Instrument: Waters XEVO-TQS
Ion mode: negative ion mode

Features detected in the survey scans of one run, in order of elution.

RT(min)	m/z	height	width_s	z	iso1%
7.29	237.065	1.5e6	18	-	-
7.29	237.961	1.5e6	16	-	-
7.29	159.024	1.5e6	21	-	-
7.29	200.637	1.4e6	11	-	-
7.29	241.290	1.3e6	13	-	-
7.29	234.504	1.3e6	21	-	-
7.29	89.046	1.3e6	18	-	-
7.29	135.079	1.2e6	45	-	-
7.29	161.008	1.1e6	40	-	-
7.29	267.025	1.1e6	58	-	-
7.29	127.781	1.1e6	45	-	-
7.29	310.749	1.1e6	16	-	-
7.29	239.689	9.1e5	32	-	-
7.29	200.573	8.7e5	18	-	-
7.33	239.946	1.7e6	24	-	-
7.33	477.955	1.6e6	26	-	-
7.33	235.016	1.6e6	21	-	-
7.33	134.567	1.5e6	21	-	-
7.33	235.080	1.4e6	18	-	-
7.33	128.229	1.4e6	61	-	-
7.33	312.734	1.3e6	24	-	-
7.33	310.813	1.2e6	29	-	-
7.33	478.211	1.1e6	45	-	-
7.33	160.880	7.8e5	37	-	-
7.38	135.655	1.7e6	21	-	-
7.38	238.793	1.7e6	26	-	-
7.38	237.001	1.7e6	50	-	-
7.38	450.942	1.6e6	26	-	-
7.38	232.583	1.5e6	37	-	-
7.38	310.621	1.3e6	16	-	-
7.38	124.003	1.3e6	16	-	-
7.38	123.811	1.2e6	13	-	-
7.38	239.177	1.1e6	45	-	-
7.42	478.339	1.2e6	34	-	-
7.42	156.783	1.2e6	45	-	-
7.42	248.972	1.2e6	26	-	-
7.42	450.750	1.1e6	29	-	-
7.47	137.192	1.7e6	87	-	-
7.47	200.894	1.5e6	29	-	-
7.47	236.937	1.5e6	47	-	-
7.47	214.978	1.1e6	18	-	-
7.47	89.174	8.8e5	21	-	-
7.51	134.503	1.3e6	61	-	-
7.51	134.439	1.2e6	21	-	-
7.51	232.775	1.0e6	21	-	-
7.55	450.622	1.5e6	18	-	-
7.55	120.610	1.1e6	24	-	-
7.60	233.160	1.5e6	24	-	-
7.60	174.965	1.3e6	24	-	-
7.60	425.272	1.2e6	34	-	-
7.60	161.072	1.2e6	13	-	-
7.60	156.911	8.3e5	18	-	-
7.64	136.616	1.7e6	69	-	-
7.64	58.442	1.2e6	37	-	-
7.64	201.278	1.0e6	21	-	-
7.64	251.085	9.4e5	26	-	-
7.69	116.512	1.2e6	24	-	-
7.69	159.152	1.2e6	24	-	-
7.69	227.142	7.7e5	26	-	-
7.73	264.593	1.1e6	34	-	-
7.77	449.725	1.4e6	29	-	-
7.77	140.521	1.4e6	47	-	-
7.77	288.664	1.2e6	18	-	-
7.77	254.606	1.1e6	26	-	-
7.82	136.680	1.5e6	53	-	-
7.82	154.670	1.4e6	29	-	-
7.82	293.145	1.2e6	50	-	-
7.82	252.877	1.1e6	11	-	-
7.82	210.817	1.1e6	29	-	-
7.82	250.573	9.1e5	29	-	-
7.86	232.647	1.6e6	45	-	-
7.86	255.630	1.2e6	37	-	-
7.86	286.487	1.2e6	16	-	-
7.86	119.329	1.1e6	21	-	-
7.86	252.941	9.5e5	24	-	-
7.86	478.467	8.3e5	24	-	-
7.91	292.953	1.4e6	26	-	-
7.91	157.039	1.4e6	34	-	-
7.91	238.729	1.4e6	24	-	-
7.91	181.111	1.3e6	18	-	-
7.91	214.722	9.1e5	29	-	-
7.91	478.019	8.4e5	18	-	-
7.99	238.985	1.6e6	40	-	-
7.99	426.425	1.6e6	32	-	-
7.99	240.458	1.1e6	32	-	-
8.04	119.265	1.5e6	45	-	-
8.04	156.655	1.4e6	34	-	-
8.04	127.717	1.2e6	42	-	-
8.04	127.781	9.2e5	32	-	-
8.04	174.901	8.3e5	18	-	-
8.08	200.829	1.5e6	32	-	-
8.08	118.625	1.4e6	47	-	-
8.08	158.703	1.3e6	29	-	-
8.08	180.855	9.5e5	21	-	-
8.12	426.297	1.7e6	29	-	-
8.17	174.837	1.6e6	87	-	-
8.17	141.289	9.9e5	53	-	-
8.21	236.745	1.7e6	18	-	-
8.21	224.517	1.5e6	45	-	-
8.21	210.625	1.4e6	58	-	-
8.21	506.824	1.4e6	24	-	-
8.21	96.729	1.3e6	29	-	-
8.26	155.182	1.6e6	74	-	-
8.26	506.696	1.5e6	11	-	-
8.26	134.631	1.4e6	34	-	-
8.26	135.079	1.4e6	32	-	-
8.26	79.186	1.4e6	55	-	-
8.26	165.426	1.4e6	21	-	-
8.26	311.070	1.1e6	24	-	-
8.26	478.147	1.0e6	24	-	-
8.26	450.750	8.6e5	18	-	-
8.26	141.353	7.8e5	24	-	-
8.30	234.824	1.7e6	40	-	-
8.30	238.857	1.6e6	18	-	-
8.30	128.229	1.6e6	29	-	-
8.30	236.681	1.4e6	45	-	-
8.34	78.994	1.6e6	29	-	-
8.34	282.774	1.6e6	55	-	-
8.34	201.214	1.5e6	16	-	-
8.34	216.514	1.5e6	26	-	-
8.34	135.847	1.4e6	21	-	-
8.34	237.129	9.8e5	26	-	-
8.39	96.985	1.6e6	26	-	-
8.39	136.744	1.5e6	150	-	-
8.39	195.964	1.5e6	13	-	-
8.39	97.049	1.3e6	53	-	-
8.39	252.813	1.3e6	26	-	-
8.43	210.945	1.7e6	71	-	-
8.43	288.599	1.6e6	40	-	-
8.43	211.009	1.5e6	24	-	-
8.43	233.160	1.5e6	58	-	-
8.43	210.753	1.4e6	26	-	-
8.43	266.833	1.3e6	21	-	-
8.43	506.568	1.2e6	18	-	-
8.48	134.695	1.5e6	32	-	-
8.48	253.133	1.4e6	63	-	-
8.52	237.065	1.7e6	18	-	-
8.52	283.222	1.5e6	18	-	-
8.52	286.871	1.5e6	18	-	-
8.52	237.001	1.4e6	16	-	-
8.52	150.509	1.3e6	26	-	-
8.52	283.414	1.1e6	18	-	-
8.56	78.930	1.7e6	63	-	-
8.56	127.845	1.7e6	119	-	-
8.56	196.540	1.6e6	24	-	-
8.56	233.096	1.6e6	16	-	-
8.56	251.021	1.5e6	24	-	-
8.56	208.448	1.1e6	13	-	-
8.56	96.665	8.0e5	11	-	-
8.61	111.006	1.2e6	34	-	-
8.61	111.070	1.1e6	40	-	-
8.65	255.758	1.4e6	21	-	-
8.65	191.418	1.3e6	34	-	-
8.65	96.857	1.2e6	21	-	-
8.65	256.078	1.0e6	21	-	-
8.65	241.098	9.6e5	16	-	-
8.70	136.680	1.6e6	37	-	-
8.70	128.101	1.6e6	53	-	-
8.70	272.659	1.6e6	18	-	-
8.70	241.162	1.6e6	18	-	-
8.70	294.937	1.4e6	37	-	-
8.70	134.503	1.2e6	26	-	-
8.70	268.498	1.0e6	21	-	-
8.70	174.581	9.6e5	21	-	-
8.74	120.866	1.7e6	42	-	-
8.74	174.709	1.7e6	37	-	-
8.74	216.514	1.5e6	26	-	-
8.74	269.074	1.4e6	18	-	-
8.74	241.226	1.3e6	42	-	-
8.74	156.719	1.3e6	32	-	-
8.78	210.625	1.7e6	42	-	-
8.78	110.942	1.7e6	32	-	-
8.78	173.300	1.6e6	150	-	-
8.78	175.093	1.6e6	18	-	-
8.78	172.404	1.3e6	37	-	-
8.78	174.773	1.2e6	29	-	-
8.78	79.122	1.1e6	29	-	-
8.83	135.079	1.6e6	63	-	-
8.83	266.769	1.5e6	32	-	-
8.83	266.833	1.2e6	16	-	-
8.83	210.689	9.4e5	24	-	-
8.87	134.567	1.6e6	37	-	-
8.87	196.476	1.5e6	40	-	-
8.87	184.888	1.4e6	34	-	-
8.87	233.224	1.3e6	42	-	-
8.87	136.616	1.2e6	18	-	-
8.87	341.221	1.2e6	24	-	-
8.87	121.186	1.2e6	42	-	-
8.87	111.262	1.1e6	13	-	-
8.92	208.448	1.7e6	42	-	-
8.92	268.882	1.2e6	26	-	-
8.92	269.138	1.2e6	42	-	-
8.92	194.299	1.1e6	24	-	-
8.92	269.202	1.1e6	16	-	-
8.96	210.817	1.7e6	29	-	-
8.96	293.145	1.6e6	37	-	-
8.96	272.979	1.3e6	34	-	-
8.96	270.995	1.2e6	26	-	-
8.96	136.552	1.2e6	13	-	-
9.00	110.878	1.6e6	34	-	-
9.00	96.793	1.2e6	21	-	-
9.00	165.362	1.2e6	13	-	-
9.00	293.273	1.1e6	50	-	-
9.00	240.458	1.1e6	16	-	-
9.00	141.353	8.6e5	26	-	-
9.05	174.645	1.5e6	74	-	-
9.05	292.825	1.5e6	53	-	-
9.05	253.197	1.4e6	29	-	-
9.05	195.324	1.1e6	24	-	-
9.05	255.886	9.0e5	26	-	-
9.09	174.837	1.7e6	18	-	-
9.09	155.118	1.6e6	24	-	-
9.09	450.814	1.5e6	37	-	-
9.09	238.921	1.2e6	24	-	-
9.09	232.391	1.1e6	40	-	-
9.13	175.157	1.6e6	24	-	-
9.13	79.058	1.3e6	55	-	-
9.13	287.191	1.3e6	45	-	-
9.13	248.908	1.0e6	26	-	-
9.18	216.899	1.1e6	13	-	-
9.18	310.877	9.7e5	21	-	-
9.22	232.519	1.7e6	53	-	-
9.22	154.542	1.7e6	63	-	-
9.22	286.359	1.1e6	18	-	-
9.22	366.699	9.4e5	26	-	-
9.31	211.137	1.4e6	24	-	-
9.31	196.540	1.3e6	42	-	-
9.35	136.872	1.3e6	24	-	-
9.35	136.104	1.0e6	42	-	-
9.40	272.851	1.7e6	29	-	-
9.40	250.893	1.4e6	18	-	-
9.40	269.010	1.3e6	24	-	-
9.40	498.951	9.6e5	26	-	-
9.40	240.842	9.5e5	24	-	-
9.40	211.073	9.1e5	16	-	-
9.40	184.824	7.2e5	32	-	-
9.44	135.783	1.7e6	24	-	-
9.44	632.412	1.3e6	26	-	-
9.44	498.439	1.0e6	13	-	-
9.44	499.015	9.1e5	40	-	-
9.49	632.732	1.7e6	24	-	-
9.49	165.042	1.7e6	21	-	-
9.49	632.156	1.5e6	16	-	-
9.49	140.585	1.3e6	71	-	-
9.49	286.615	1.1e6	50	-	-
9.53	155.182	1.4e6	55	-	-
9.57	293.209	1.1e6	26	-	-
9.57	288.984	1.0e6	16	-	-
9.57	324.705	9.0e5	24	-	-
9.57	339.173	8.2e5	16	-	-
9.62	115.232	1.3e6	21	-	-
9.62	154.478	1.1e6	21	-	-
9.62	210.881	9.6e5	21	-	-
9.66	292.953	1.7e6	61	-	-
9.66	77.137	1.7e6	45	-	-
9.66	137.000	1.5e6	16	-	-
9.66	76.497	1.1e6	32	-	-
9.66	338.789	1.0e6	34	-	-
9.66	136.040	1.0e6	24	-	-
9.71	77.201	1.6e6	37	-	-
9.71	268.946	1.1e6	32	-	-
9.75	309.149	1.6e6	21	-	-
9.75	292.697	1.4e6	34	-	-
9.75	286.871	1.2e6	55	-	-
9.79	284.182	1.7e6	16	-	-
9.79	217.027	1.4e6	18	-	-
9.79	58.442	1.3e6	18	-	-
9.79	286.935	1.3e6	21	-	-
9.84	499.079	1.5e6	40	-	-
9.84	248.972	1.3e6	29	-	-
9.88	398.131	1.5e6	16	-	-
9.93	76.945	1.7e6	26	-	-
9.93	308.829	1.7e6	18	-	-
9.93	264.593	1.5e6	153	-	-
9.93	136.872	1.4e6	37	-	-
9.93	117.217	1.4e6	24	-	-
9.93	141.289	1.3e6	53	-	-
9.97	92.759	1.7e6	58	-	-
9.97	293.017	1.6e6	50	-	-
9.97	184.952	1.5e6	53	-	-
9.97	248.908	1.3e6	40	-	-
10.01	266.641	1.6e6	55	-	-
10.01	632.220	1.5e6	26	-	-
10.01	135.911	1.5e6	40	-	-
10.01	226.886	1.4e6	29	-	-
10.01	367.211	1.1e6	26	-	-
10.01	156.783	8.7e5	16	-	-
10.06	498.631	1.4e6	37	-	-
10.06	632.476	1.3e6	40	-	-
10.06	133.863	1.2e6	21	-	-
10.06	240.842	1.1e6	26	-	-
10.06	479.555	1.1e6	45	-	-
10.10	284.246	1.5e6	34	-	-
10.10	226.822	1.5e6	32	-	-
10.10	240.906	1.4e6	45	-	-
10.10	498.439	1.3e6	61	-	-
10.10	184.888	1.0e6	32	-	-
10.10	184.760	9.9e5	21	-	-
10.10	256.655	9.4e5	13	-	-
10.14	281.301	1.2e6	24	-	-
10.19	92.567	1.6e6	16	-	-
10.19	293.145	1.5e6	18	-	-
10.19	185.080	1.3e6	16	-	-
10.19	154.670	1.2e6	18	-	-
10.19	136.808	1.1e6	21	-	-
10.23	266.705	1.7e6	42	-	-
10.23	249.100	1.7e6	34	-	-
10.23	136.104	1.5e6	24	-	-
10.23	185.016	1.2e6	24	-	-
10.23	293.337	1.2e6	24	-	-
10.23	141.289	7.3e5	21	-	-
10.28	269.138	1.6e6	34	-	-
10.28	421.240	1.5e6	37	-	-
10.28	479.491	1.5e6	16	-	-
10.28	276.756	1.2e6	21	-	-
10.32	292.889	1.6e6	66	-	-
10.32	451.774	1.5e6	13	-	-
10.32	93.016	1.3e6	34	-	-
10.32	325.153	1.2e6	45	-	-
10.32	339.237	1.1e6	21	-	-
10.36	248.972	1.5e6	42	-	-
10.36	118.561	1.5e6	129	-	-
10.36	311.070	1.5e6	21	-	-
10.36	281.109	1.5e6	55	-	-
10.36	274.772	1.4e6	18	-	-
10.36	576.404	1.2e6	21	-	-
10.36	135.655	1.2e6	13	-	-
10.36	140.521	1.2e6	32	-	-
10.36	196.668	1.2e6	18	-	-
10.36	233.031	1.0e6	18	-	-
10.41	366.955	1.7e6	40	-	-
10.41	92.695	1.5e6	45	-	-
10.41	227.078	1.4e6	58	-	-
10.41	151.661	1.2e6	37	-	-
10.45	452.478	1.5e6	26	-	-
10.45	452.158	1.4e6	58	-	-
10.45	196.924	1.2e6	42	-	-
10.45	284.566	9.4e5	40	-	-
10.50	151.725	1.6e6	55	-	-
10.50	478.979	1.6e6	66	-	-
10.50	134.247	1.2e6	42	-	-
10.50	451.966	1.1e6	29	-	-
10.50	308.701	9.4e5	34	-	-
10.50	180.471	7.8e5	21	-	-
10.54	115.232	1.6e6	40	-	-
10.54	241.098	1.6e6	16	-	-
10.54	137.000	1.6e6	24	-	-
10.54	422.200	1.6e6	40	-	-
10.54	367.083	1.4e6	50	-	-
10.54	421.944	1.2e6	21	-	-
10.54	172.468	1.0e6	16	-	-
10.54	325.281	8.2e5	16	-	-
10.58	241.290	1.6e6	18	-	-
10.58	135.015	1.3e6	16	-	-
10.58	479.555	1.2e6	18	-	-
10.58	422.072	9.2e5	24	-	-
10.63	199.229	1.4e6	58	-	-
10.63	293.209	1.2e6	37	-	-
10.63	325.025	1.1e6	16	-	-
10.67	227.334	1.5e6	32	-	-
10.67	240.970	1.5e6	66	-	-
10.67	338.853	1.3e6	32	-	-
10.67	226.822	1.2e6	18	-	-
10.67	209.088	9.2e5	16	-	-
10.67	575.956	8.7e5	21	-	-
10.72	367.147	1.7e6	21	-	-
10.76	269.074	1.5e6	69	-	-
10.76	155.054	1.4e6	29	-	-
10.76	268.754	1.4e6	29	-	-
10.76	267.282	1.3e6	50	-	-
10.76	421.047	1.2e6	16	-	-
10.76	92.631	1.0e6	71	-	-
10.76	151.533	9.3e5	13	-	-
10.80	173.108	1.5e6	21	-	-
10.80	61.451	1.4e6	66	-	-
10.80	451.902	1.3e6	24	-	-
10.80	160.816	1.2e6	21	-	-
10.80	172.532	1.1e6	53	-	-
10.85	135.783	1.7e6	50	-	-
10.85	171.060	1.6e6	21	-	-
10.85	92.567	1.5e6	29	-	-
10.85	381.295	1.3e6	26	-	-
10.85	157.103	1.2e6	32	-	-
10.85	151.597	1.2e6	24	-	-
10.89	269.202	1.6e6	37	-	-
10.89	77.137	1.5e6	63	-	-
10.89	422.328	1.3e6	37	-	-
10.89	268.690	1.3e6	16	-	-
10.89	632.348	1.1e6	29	-	-
10.89	311.133	1.0e6	13	-	-
10.94	292.953	1.7e6	29	-	-
10.94	172.596	1.6e6	37	-	-
10.94	241.226	1.4e6	76	-	-
10.94	422.392	1.4e6	24	-	-
10.94	88.982	1.2e6	34	-	-
10.94	284.566	9.0e5	21	-	-
10.98	480.451	1.4e6	32	-	-
10.98	452.350	1.4e6	40	-	-
10.98	296.858	1.3e6	13	-	-
10.98	196.988	1.3e6	21	-	-
